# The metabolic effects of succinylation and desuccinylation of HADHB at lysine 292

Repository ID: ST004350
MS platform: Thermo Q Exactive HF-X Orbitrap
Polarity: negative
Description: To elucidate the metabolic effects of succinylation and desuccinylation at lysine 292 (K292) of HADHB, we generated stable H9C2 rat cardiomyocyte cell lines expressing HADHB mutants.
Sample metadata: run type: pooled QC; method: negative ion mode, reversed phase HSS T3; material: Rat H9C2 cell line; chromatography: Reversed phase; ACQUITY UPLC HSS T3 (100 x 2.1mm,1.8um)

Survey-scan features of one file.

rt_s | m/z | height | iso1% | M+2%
253 | 93.0336 | 1.2e6 | - | -
253 | 98.9728 | 1.1e6 | - | -
254 | 888.3852 | 1.5e6 | - | -
255 | 175.0971 | 6.0e6 | - | -
255 | 203.0318 | 3.9e6 | - | -
255 | 234.9785 | 1.2e6 | - | -
255 | 215.0915 | 7.7e5 | - | -
256 | 288.1270 | 3.4e6 | - | -
256 | 276.9737 | 2.6e6 | - | -
256 | 97.0648 | 9.0e5 | - | -
256 | 225.1123 | 8.7e5 | - | -
256 | 302.1428 | 3.3e6 | - | -
256 | 199.1691 | 1.7e6 | - | -
256 | 119.9458 | 7.2e5 | - | -
257 | 284.0493 | 8.1e5 | - | -
257 | 213.0555 | 6.5e5 | - | -
258 | 227.0924 | 2.2e6 | - | -
258 | 290.0662 | 9.9e5 | - | -
258 | 95.0240 | 6.0e5 | - | -
258 | 213.1491 | 4.5e5 | - | -
259 | 301.0602 | 2.1e6 | - | -
259 | 368.1061 | 1.0e6 | - | -
259 | 83.0241 | 6.8e5 | - | -
259 | 302.5326 | 6.6e5 | - | -
259 | 149.0458 | 6.4e5 | - | -
259 | 208.9300 | 6.2e5 | - | -
259 | 235.0142 | 5.8e5 | - | -
259 | 197.8072 | 4.3e5 | - | -
259 | 224.0277 | 4.9e6 | - | -
259 | 178.9721 | 4.1e6 | - | -
259 | 225.0247 | 3.2e6 | - | -
259 | 242.0387 | 2.8e6 | - | -
259 | 225.0070 | 2.5e6 | - | -
259 | 243.0358 | 1.3e6 | - | -
259 | 289.0093 | 7.6e5 | - | -
259 | 153.0909 | 7.0e5 | - | -
259 | 152.0708 | 5.9e5 | - | -
259 | 191.0553 | 5.3e5 | - | -
260 | 111.0802 | 8.8e5 | - | -
260 | 91.0544 | 6.9e5 | - | -
260 | 217.0476 | 6.4e5 | - | -
260 | 272.0885 | 4.3e5 | - | -
261 | 118.9682 | 1.7e6 | - | -
261 | 215.1284 | 6.1e5 | - | -
261 | 267.0898 | 5.1e5 | - | -
261 | 158.1258 | 4.9e5 | - | -
262 | 207.0218 | 1.4e6 | - | -
262 | 112.0394 | 6.1e5 | - | -
262 | 78.9607 | 5.0e5 | - | -
262 | 115.0026 | 4.9e5 | - | -
262 | 522.1579 | 1.4e6 | - | -
262 | 145.0607 | 8.0e5 | - | -
262 | 139.0391 | 6.8e5 | - | -
262 | 219.0656 | 6.1e5 | - | -
262 | 261.9608 | 4.4e5 | - | -
263 | 214.1446 | 5.7e6 | 17 | -
263 | 186.1125 | 1.8e6 | - | -
263 | 212.9787 | 1.1e6 | - | -
263 | 909.4024 | 9.5e5 | - | -
263 | 474.1443 | 7.0e5 | - | -
263 | 119.0389 | 6.9e5 | - | -
263 | 218.9645 | 4.9e5 | - | -
263 | 233.0426 | 4.7e5 | - | -
264 | 151.0387 | 6.0e6 | 9 | -
264 | 243.0099 | 4.9e6 | - | -
264 | 446.1946 | 1.7e6 | 22 | -
264 | 243.1239 | 9.5e5 | - | -
264 | 216.1060 | 8.7e5 | - | -
264 | 165.0909 | 8.5e5 | - | -
264 | 335.1104 | 6.9e5 | - | -
264 | 144.9908 | 5.2e5 | - | -
264 | 300.9711 | 4.9e5 | - | -
265 | 292.9595 | 5.4e5 | - | -
265 | 149.0235 | 5.1e5 | - | -
265 | 258.1706 | 4.9e5 | - | -
265 | 195.0648 | 1.2e6 | - | -
265 | 251.1105 | 1.2e6 | - | -
265 | 387.1493 | 1.1e6 | - | -
265 | 195.1015 | 9.3e5 | - | -
265 | 338.1426 | 7.0e5 | - | -
265 | 327.1388 | 6.8e5 | - | -
265 | 355.0481 | 6.6e5 | - | -
265 | 305.0225 | 6.4e5 | - | -
265 | 265.1069 | 5.7e5 | - | -
265 | 237.0778 | 4.3e5 | - | -
266 | 177.0549 | 4.7e6 | 14 | -
266 | 166.0134 | 4.4e6 | - | -
266 | 179.0340 | 1.5e6 | - | -
266 | 427.1655 | 1.3e6 | - | -
266 | 245.1385 | 1.0e6 | - | -
266 | 411.1928 | 9.5e5 | - | -
266 | 625.2592 | 7.8e5 | - | -
266 | 127.0687 | 4.8e5 | - | -
266 | 180.9884 | 4.8e5 | - | -
266 | 108.9009 | 4.3e5 | - | -
267 | 587.2863 | 3.7e6 | 31 | -
267 | 113.0596 | 3.3e6 | - | -
267 | 623.2657 | 1.9e6 | - | -
267 | 133.0647 | 1.2e6 | - | -
267 | 196.0245 | 9.4e5 | - | -
